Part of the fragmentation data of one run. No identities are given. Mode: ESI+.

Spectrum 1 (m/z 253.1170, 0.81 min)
[101.0603,25], [127.1517,9], [134.0886,18], [139.0516,22], [148.9764,21], [159.0387,16], [160.0600,22], [195.1093,18], [198.9810,13], [201.1076,19], [235.0830,14], [235.1135,15], [237.8452,13], [253.1179,100]

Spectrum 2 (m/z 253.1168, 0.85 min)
[133.1007,11], [139.0527,35], [140.0497,15], [177.0805,14], [178.1368,10], [188.1426,16], [193.9893,7], [217.0924,12], [231.0872,15], [235.0976,13], [235.1495,10], [251.1177,15], [253.1174,100]

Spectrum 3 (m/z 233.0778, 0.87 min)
[85.0303,63], [132.0323,8], [144.1017,12], [147.0451,17], [173.0728,25], [181.0889,16], [181.1291,17], [215.0916,17], [216.1312,16], [233.0778,100]

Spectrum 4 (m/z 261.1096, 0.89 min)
[127.1156,25], [130.1012,24], [167.0737,18], [198.1135,19], [207.1046,25], [207.1371,39], [209.1156,22], [224.1084,10], [225.1104,22], [225.1531,18], [225.1800,22], [242.9984,19], [247.1949,21], [261.1083,100]

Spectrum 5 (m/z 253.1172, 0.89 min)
[84.9590,19], [101.0500,17], [127.0750,15], [177.0645,22], [191.1015,17], [207.0843,29], [230.0681,14], [231.0296,11], [234.9570,17], [245.0326,12], [253.1206,100]

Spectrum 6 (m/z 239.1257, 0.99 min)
[105.0355,23], [107.0874,23], [111.0725,18], [124.0447,23], [163.0736,100], [165.1307,31], [177.1124,22], [189.0891,18], [195.1395,16], [203.1258,20], [203.1883,16], [221.0393,26], [221.0807,23], [223.0810,19], [237.1235,25]

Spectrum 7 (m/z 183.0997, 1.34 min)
[95.0850,19], [113.9623,14], [123.0509,14], [125.0583,14], [131.9751,15], [148.0878,15], [148.9591,14], [153.9612,10], [159.8381,14], [159.9693,27], [164.8954,14], [166.0533,9], [167.1303,19], [177.9828,10], [183.0986,100]

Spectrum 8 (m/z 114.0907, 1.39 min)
[95.0539,10], [114.0912,100]

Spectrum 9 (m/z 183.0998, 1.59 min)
[131.9774,13], [139.0781,12], [141.9591,21], [142.1386,7], [155.0802,24], [159.9712,26], [164.1061,11], [165.0949,18], [166.1072,14], [166.9810,16], [167.0968,15], [183.0991,100]

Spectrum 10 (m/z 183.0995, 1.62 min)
[84.9593,14], [97.0704,30], [97.9711,33], [109.0711,25], [123.0809,20], [125.0585,45], [141.9574,30], [149.0955,26], [153.0535,18], [159.9689,51], [165.0718,22], [165.0939,31], [166.0715,18], [167.0739,14], [167.1100,16], [177.9832,9], [183.0975,100]

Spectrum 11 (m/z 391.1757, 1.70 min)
[164.0756,25], [179.0020,16], [181.0831,18], [184.9902,20], [191.0358,20], [195.0867,16], [233.0773,100], [233.1082,8], [234.0730,19], [301.0352,24], [371.1161,17], [389.1699,21], [389.2524,15]

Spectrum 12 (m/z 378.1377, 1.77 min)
[151.0396,19], [155.0554,25], [155.0741,26], [180.0853,50], [181.0461,17], [195.0617,61], [199.0622,46], [200.0637,26], [216.0874,23], [228.0461,14], [233.0778,23], [263.0304,17], [267.1516,19], [284.2484,22], [303.0872,100]

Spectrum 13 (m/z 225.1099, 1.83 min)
[137.0934,28], [159.9662,16], [165.1611,17], [166.1249,25], [167.0373,25], [169.1286,33], [177.0910,22], [178.1154,29], [189.1314,29], [207.0670,15], [207.1014,19], [211.0984,19], [225.1105,100]

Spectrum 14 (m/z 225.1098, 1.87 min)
[97.0595,27], [99.0780,22], [145.0620,11], [149.0612,30], [149.0953,26], [153.0976,22], [159.9691,14], [166.1278,22], [182.9886,19], [207.0646,16], [207.1419,21], [209.1128,22], [209.1595,22], [225.1108,100]

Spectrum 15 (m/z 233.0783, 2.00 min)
[139.1016,20], [197.0163,27], [214.1158,17], [215.0026,21], [217.0984,14], [217.1420,18], [233.0785,100]

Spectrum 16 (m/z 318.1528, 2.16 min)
[99.0820,19], [114.0602,21], [115.0535,29], [124.0382,16], [144.1090,25], [150.0599,16], [158.0476,43], [166.1073,17], [172.1076,19], [185.1285,25], [195.1091,17], [200.1089,19], [204.0504,100], [213.1525,29], [223.1289,18], [223.9805,20], [231.1452,23], [254.1918,19], [256.1483,26], [267.2950,18], [271.1573,19], [272.1387,24], [273.1778,19], [285.1390,20], [299.2099,18], [300.1722,31], [316.1933,19], [318.1523,67]

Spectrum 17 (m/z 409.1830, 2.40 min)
[129.0582,14], [133.0317,24], [149.0585,20], [166.0839,21], [170.0832,21], [172.1281,13], [173.1591,16], [181.0859,14], [183.0987,18], [185.0360,21], [194.0336,17], [202.0400,15], [208.0397,12], [210.0783,19], [251.1215,57], [251.1434,18], [273.1048,11], [278.1632,13], [293.1093,18], [294.1570,16], [307.0560,21], [341.0952,18], [359.2271,12], [370.2259,17], [390.1874,12], [392.0977,11], [407.1655,17], [409.1837,100]

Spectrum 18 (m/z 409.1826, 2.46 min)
[101.0580,20], [102.0635,15], [124.0380,14], [136.0648,16], [159.0960,16], [209.0788,13], [223.0778,12], [229.1145,19], [231.0993,14], [238.0042,14], [243.0664,19], [250.0678,16], [252.1316,12], [260.1472,18], [264.1228,20], [265.1433,12], [272.1183,14], [278.1586,24], [311.2122,16], [338.1848,16], [349.1418,12], [374.1447,12], [389.1614,15], [391.1754,15], [393.2719,22], [393.2950,20], [400.1118,13], [409.1829,100]

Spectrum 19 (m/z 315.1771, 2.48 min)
[97.0251,10], [99.9819,11], [103.0801,9], [123.1149,9], [129.0968,15], [132.1055,10], [135.0840,10], [147.0450,11], [147.0788,12], [149.0434,21], [149.0634,30], [154.0600,13], [158.0428,17], [168.0945,14], [168.1642,12], [169.0830,100], [169.1237,15], [170.0753,13], [170.0938,14], [180.1066,10], [181.1156,10], [202.0939,9], [207.0930,10], [207.1217,12], [210.0641,10], [230.1528,13], [234.0972,14], [313.1648,10]

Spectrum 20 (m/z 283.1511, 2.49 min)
[80.9472,8], [127.0437,15], [137.0609,11], [139.0475,8], [159.0735,16], [161.0993,12], [170.1197,13], [172.0577,13], [172.0838,13], [173.1120,11], [200.1283,15], [210.0814,10], [219.1041,13], [219.1454,7], [221.1517,12], [225.1082,14], [240.1602,13], [247.1008,8], [249.0895,17], [252.1445,14], [265.0981,8], [265.1377,26], [265.1792,14], [266.1107,9], [266.1432,10], [268.1352,8], [283.1500,100]

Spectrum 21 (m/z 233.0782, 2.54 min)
[88.0373,19], [101.0520,29], [127.0885,21], [158.0703,18], [159.1035,16], [184.0972,16], [191.0767,18], [198.1245,13], [214.1126,18], [215.1231,31], [217.0782,20], [217.1158,21], [233.0790,100]

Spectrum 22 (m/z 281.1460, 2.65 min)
[90.0555,12], [125.0579,10], [139.0499,17], [140.0518,10], [149.0219,18], [149.0414,10], [149.0900,10], [153.0208,9], [154.0844,9], [159.0079,9], [160.0618,11], [174.9454,9], [177.0696,9], [177.1651,11], [179.1027,11], [191.1233,14], [206.0936,7], [209.1180,9], [212.0774,11], [216.9952,12], [217.1214,9], [235.0972,9], [235.1327,8], [245.0697,9], [247.0878,10], [263.1266,9], [279.1437,12], [281.1462,100]

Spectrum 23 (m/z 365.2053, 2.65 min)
[97.0975,13], [101.0559,11], [111.0806,14], [125.0579,14], [139.0332,13], [143.1109,9], [150.0740,19], [165.0638,17], [181.0509,21], [230.1071,10], [234.0937,14], [234.1238,48], [235.1321,10], [243.0971,10], [257.1683,9], [265.1592,15], [271.0973,13], [272.1279,9], [277.1410,11], [279.1104,10], [280.1634,11], [282.1829,9], [313.1365,13], [326.1709,9], [347.1978,14], [348.2016,9], [349.2083,17], [365.2068,100]

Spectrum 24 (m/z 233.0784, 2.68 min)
[93.0549,17], [97.1035,21], [101.0921,20], [109.0625,16], [125.0934,20], [127.0773,12], [137.0982,19], [143.1064,16], [185.1661,10], [191.0025,9], [197.1111,20], [197.1586,12], [199.0844,18], [205.0774,12], [217.1100,16], [217.1423,20], [233.0796,100]

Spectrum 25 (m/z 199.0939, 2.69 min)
[88.0784,16], [123.0795,16], [139.0757,15], [153.0900,16], [155.0676,16], [158.9956,19], [183.1150,10], [199.0939,100]

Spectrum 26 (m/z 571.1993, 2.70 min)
[180.9789,10], [181.0494,100], [182.0504,16], [199.0580,21], [205.0860,10], [211.1001,11], [212.0806,14], [217.0748,10], [219.0982,10], [237.1264,11], [266.0814,14], [297.1465,10], [317.1141,11], [319.1093,15], [325.0890,14], [325.1616,15], [327.1324,14], [337.1053,13], [338.1593,10], [344.1054,11], [355.1211,11], [362.2267,12], [383.0883,12], [402.1222,11], [429.1504,13], [482.1593,12], [485.7518,11], [500.1747,12]

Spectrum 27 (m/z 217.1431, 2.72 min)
[97.0977,21], [111.0464,34], [133.8393,6], [137.0936,21], [155.0677,41], [165.1230,27], [166.0584,31], [169.0693,13], [173.0801,100], [175.0117,19], [178.0891,20], [183.1178,33], [193.0420,25], [200.1115,21], [201.1090,17], [208.0974,29]

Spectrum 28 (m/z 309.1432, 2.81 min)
[87.0460,3], [95.0596,4], [99.0794,9], [119.0868,5], [130.0533,3], [141.0719,6], [152.0543,3], [165.1026,3], [167.0992,4], [185.0441,4], [217.0659,3], [226.1460,4], [233.1301,4], [234.8594,3], [237.1110,4], [251.1430,3], [273.1936,3], [275.1160,4], [275.1437,5], [284.0565,3], [290.0790,5], [291.1366,5], [292.1316,3], [293.1477,15], [293.1890,3], [299.0970,4], [307.1603,5], [309.1448,100]

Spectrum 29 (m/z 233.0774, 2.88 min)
[85.0544,25], [116.0271,12], [163.9577,4], [175.1509,17], [179.1161,19], [217.0685,14], [217.1096,12], [218.1114,17], [233.0775,100]

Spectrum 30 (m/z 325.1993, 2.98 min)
[103.0538,44], [122.0345,29], [133.0610,42], [137.0613,32], [151.0749,33], [151.1129,24], [151.1521,34], [157.0854,38], [163.0767,66], [169.1237,47], [175.0775,31], [179.0737,31], [187.1116,25], [203.1173,26], [209.1155,29], [219.1395,42], [222.1094,24], [263.1098,59], [267.1253,26], [271.1405,34], [291.1558,27], [295.1346,58], [295.1691,29], [296.1862,29], [306.1461,38], [306.1705,41], [307.2063,30], [325.1953,100]

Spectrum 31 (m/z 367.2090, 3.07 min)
[139.0758,13], [151.0372,12], [152.0742,14], [162.0715,15], [182.0764,15], [193.1223,15], [204.1063,12], [205.0834,15], [207.0932,18], [218.1282,66], [226.9436,15], [236.1400,100], [237.1389,22], [249.1086,12], [251.0959,14], [254.1503,17], [267.1613,14], [271.0882,14], [277.1052,16], [294.1335,16], [307.1611,13], [323.0573,13], [347.1283,15], [349.1598,19], [349.1928,14], [351.2105,18], [365.1934,28], [367.2081,87]

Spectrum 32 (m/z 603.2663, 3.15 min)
[85.0179,68], [97.0663,54], [125.0560,57], [159.1213,48], [167.0718,89], [175.0381,46], [184.0758,52], [205.0853,86], [207.0931,49], [209.0811,46], [211.1711,59], [233.0716,57], [245.0669,62], [253.1480,84], [255.0864,54], [267.0571,57], [270.0661,67], [292.1490,52], [307.1284,49], [318.0904,51], [321.1665,79], [337.1130,100], [365.3950,48], [391.2035,51], [421.1968,49], [441.1449,60], [553.9143,59], [569.2566,57]

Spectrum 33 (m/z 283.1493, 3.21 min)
[105.0344,24], [143.1089,19], [147.1151,25], [149.0927,23], [184.0919,21], [207.0988,19], [213.1086,28], [224.1352,19], [225.1052,23], [231.1358,22], [237.1174,19], [245.1513,21], [250.1562,18], [262.0912,33], [262.1202,31], [264.0454,19], [265.1598,25], [267.2002,9], [269.1341,19], [283.1522,100]

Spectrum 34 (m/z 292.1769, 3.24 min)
[86.0936,20], [119.0805,17], [135.0771,30], [136.0579,21], [139.0476,26], [165.1307,24], [180.0264,7], [181.0540,26], [183.1016,22], [185.1906,26], [200.1023,16], [206.0770,21], [221.0985,37], [228.1061,24], [235.1955,21], [247.1259,13], [259.1175,21], [260.0287,9], [263.0723,10], [276.0949,16], [276.2075,21], [277.1051,21], [281.0775,26], [290.1000,17], [290.1882,14], [292.1775,100]

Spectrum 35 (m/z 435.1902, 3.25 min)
[93.0722,5], [107.0453,12], [121.0684,5], [122.0785,6], [128.0670,6], [129.0154,7], [139.0475,12], [141.0626,5], [144.0706,5], [161.0918,8], [171.1134,6], [181.0501,7], [233.0806,20], [237.9952,5], [239.1702,5], [240.1321,5], [249.0393,7], [249.1147,6], [329.1708,7], [357.1319,6], [357.2147,5], [384.2391,6], [417.1560,6], [419.2942,7], [433.1782,9], [433.2319,8], [433.2758,6], [435.1897,100]

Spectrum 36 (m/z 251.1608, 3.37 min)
[117.0980,12], [136.0741,13], [137.1308,6], [139.0240,9], [153.1344,7], [161.0942,7], [191.0823,6], [205.0831,7], [207.7670,5], [230.1195,13], [231.1387,6], [234.9907,6], [235.0945,6], [251.1600,100]

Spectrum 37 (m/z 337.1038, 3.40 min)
[101.0600,16], [112.0884,13], [119.0869,15], [130.0647,11], [139.0146,14], [151.1104,12], [159.1035,12], [163.1150,11], [165.0768,13], [176.0669,12], [197.1950,10], [220.1104,10], [221.0756,13], [221.1960,10], [222.0795,14], [225.1469,15], [299.1890,16], [300.1957,14], [303.1947,12], [317.1849,11], [318.2179,15], [319.2205,9], [319.2596,10], [321.1283,12], [321.2018,15], [335.1815,56], [335.2248,12], [337.1038,100]

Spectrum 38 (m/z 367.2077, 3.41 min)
[123.0375,15], [139.0193,13], [140.0473,13], [172.1334,17], [193.0862,14], [207.1016,17], [209.0781,14], [209.1241,16], [219.1424,14], [224.9976,16], [231.1600,17], [233.1687,14], [235.0732,15], [239.0840,15], [247.1258,17], [251.1264,55], [265.1373,23], [275.1360,18], [289.0934,14], [293.1350,16], [309.1704,20], [349.2037,18], [351.2092,18], [356.2066,14], [365.1365,15], [365.1653,20], [365.1930,36], [367.2070,100]

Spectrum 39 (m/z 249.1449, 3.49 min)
[115.0747,15], [123.0839,13], [141.0886,13], [175.1117,12], [187.0271,14], [226.0593,22], [249.1466,100]

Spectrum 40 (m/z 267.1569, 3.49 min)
[109.0666,19], [123.0795,10], [130.9976,16], [139.0710,13], [151.1105,21], [167.1019,15], [191.0245,30], [195.1199,9], [221.1546,22], [223.1225,7], [229.1207,15], [231.1474,14], [232.1299,21], [241.0155,28], [249.1439,16], [249.2246,21], [249.8349,6], [250.1454,18], [251.1146,12], [251.1671,24], [267.1537,100]

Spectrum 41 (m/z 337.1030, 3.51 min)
[124.0824,11], [127.0750,21], [141.0933,12], [152.1011,11], [166.0942,12], [167.0709,15], [173.0988,17], [180.0905,15], [211.0957,11], [215.0579,17], [215.1279,10], [236.1063,25], [249.1491,18], [251.1776,12], [254.1151,9], [262.1104,19], [282.1567,8], [285.1855,14], [291.1523,9], [302.1277,9], [319.2241,10], [319.2953,11], [320.1926,10], [321.1662,11], [335.1478,14], [335.1809,27], [335.2118,13], [337.1042,100]

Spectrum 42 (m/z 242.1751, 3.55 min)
[122.0738,13], [135.0837,19], [138.1293,19], [146.0586,13], [147.1340,14], [156.1380,13], [166.0939,10], [167.1066,12], [169.0741,12], [183.1039,11], [207.1384,22], [209.1179,6], [209.1511,9], [215.1013,15], [223.0953,13], [225.1465,10], [227.1260,18], [242.1757,100]

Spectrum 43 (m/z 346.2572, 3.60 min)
[109.0997,17], [113.0984,12], [140.1343,12], [142.1216,24], [152.1082,12], [155.1054,16], [157.0851,10], [163.0792,14], [173.1064,20], [173.1242,14], [179.0840,11], [183.1012,14], [184.1321,11], [188.0822,16], [191.1055,15], [211.1271,12], [232.1593,24], [249.1896,11], [249.2148,13], [280.0995,14], [291.2045,11], [293.2147,14], [302.0164,15], [327.2003,12], [329.1665,11], [331.1749,12], [331.2437,11], [346.2600,100]

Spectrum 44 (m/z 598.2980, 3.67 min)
[125.0737,7], [137.0597,8], [164.0779,7], [169.1003,8], [181.0485,8], [184.0739,100], [185.0825,10], [236.0972,9], [254.0548,9], [274.0898,8], [302.1000,8], [307.1531,7], [313.0982,7], [324.0779,8], [343.0917,7], [346.0787,7], [371.0772,7], [380.1976,7], [421.1106,8], [428.2185,7], [447.1745,7], [481.2653,8], [517.7137,9], [521.2950,8], [595.3380,18], [596.3115,10], [596.3564,17], [598.2993,54]

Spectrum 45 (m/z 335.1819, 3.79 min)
[111.0849,17], [118.0632,23], [133.0868,10], [134.1019,15], [136.0623,16], [137.0561,20], [139.1084,19], [149.0317,10], [150.0643,15], [170.1012,16], [176.0721,10], [187.1086,17], [193.0804,20], [203.1113,14], [211.1360,20], [217.1597,15], [218.9977,27], [250.1023,14], [259.1010,17], [279.0939,19], [280.1963,16], [299.1853,12], [301.1209,16], [317.1740,12], [328.8308,9], [333.0950,13], [333.2113,13], [335.1823,100]

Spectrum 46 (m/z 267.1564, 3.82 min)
[101.0599,32], [113.0603,21], [121.0639,25], [125.0981,19], [133.1006,24], [139.0778,36], [153.0923,25], [173.1511,16], [191.7985,9], [195.0835,25], [202.0398,34], [206.1309,16], [213.1344,14], [222.0704,16], [231.1372,20], [231.1657,19], [243.2090,23], [248.1722,23], [249.0829,33], [249.1143,18], [249.1508,26], [251.1268,18], [251.1710,16], [267.1542,100]

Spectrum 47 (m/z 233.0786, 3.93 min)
[187.0597,20], [192.0829,17], [215.1601,28], [216.8313,21], [231.0812,17], [233.0774,100]

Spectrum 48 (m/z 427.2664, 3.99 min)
[101.0661,15], [120.0800,16], [124.0380,23], [127.0728,15], [135.0493,16], [150.0645,16], [151.1104,36], [163.1184,16], [165.0513,18], [178.0598,21], [183.1059,18], [183.1420,16], [207.0958,15], [211.1304,18], [215.1017,16], [216.1223,18], [235.1678,15], [263.0915,16], [297.1087,17], [331.1501,16], [353.1461,23], [391.2119,21], [393.0172,20], [395.2734,20], [409.2459,21], [425.2609,20], [425.7289,18], [427.2664,100]

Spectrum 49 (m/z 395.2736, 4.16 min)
[85.0600,73], [109.0998,76], [115.0789,78], [122.1026,53], [129.0944,63], [137.0934,47], [145.1001,57], [149.0950,53], [163.1124,59], [176.1435,49], [177.1043,55], [179.0603,63], [183.0995,63], [195.1225,51], [202.1079,51], [203.1057,63], [210.1043,78], [223.1700,69], [231.1749,63], [232.1358,53], [244.8050,59], [255.1764,51], [293.1468,53], [345.1974,67], [359.2623,63], [381.2621,73], [393.2337,100], [395.2764,53]

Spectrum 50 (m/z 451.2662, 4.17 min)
[110.0714,16], [111.0786,23], [117.0894,21], [165.1356,16], [174.1011,21], [177.1228,23], [183.1122,18], [194.1168,18], [196.0835,20], [203.1228,16], [233.0530,21], [239.1242,16], [250.1528,19], [250.2284,23], [309.1628,28], [393.1986,17], [414.2565,16], [416.2406,21], [417.1841,18], [417.2654,18], [418.2627,21], [432.2977,17], [433.2036,19], [433.2514,32], [449.1600,19], [449.2441,45], [449.2833,23], [451.2689,100]

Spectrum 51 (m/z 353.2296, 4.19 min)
[93.0721,19], [107.0852,14], [143.1057,18], [165.0894,15], [169.0561,13], [169.0872,12], [169.1208,16], [173.0960,19], [175.1352,16], [179.0734,17], [180.1597,18], [181.1635,15], [203.0517,13], [213.1489,16], [237.1047,15], [239.0744,13], [259.2003,18], [265.1495,18], [281.1404,13], [287.2100,16], [288.1558,13], [299.2232,16], [305.1881,26], [312.1893,16], [335.2173,19], [337.1452,13], [351.2340,13], [353.2292,100]

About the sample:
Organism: Homo sapiens
Acquired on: maXis
Study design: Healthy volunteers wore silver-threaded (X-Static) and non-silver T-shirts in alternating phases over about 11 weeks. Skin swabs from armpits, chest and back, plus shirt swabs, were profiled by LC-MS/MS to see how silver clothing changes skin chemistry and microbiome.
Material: skin swab, armpit
Time: Week 12
Clinical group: healthy
Method: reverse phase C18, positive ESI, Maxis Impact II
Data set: Lululemon clothes study
Keywords: clothes, beauty
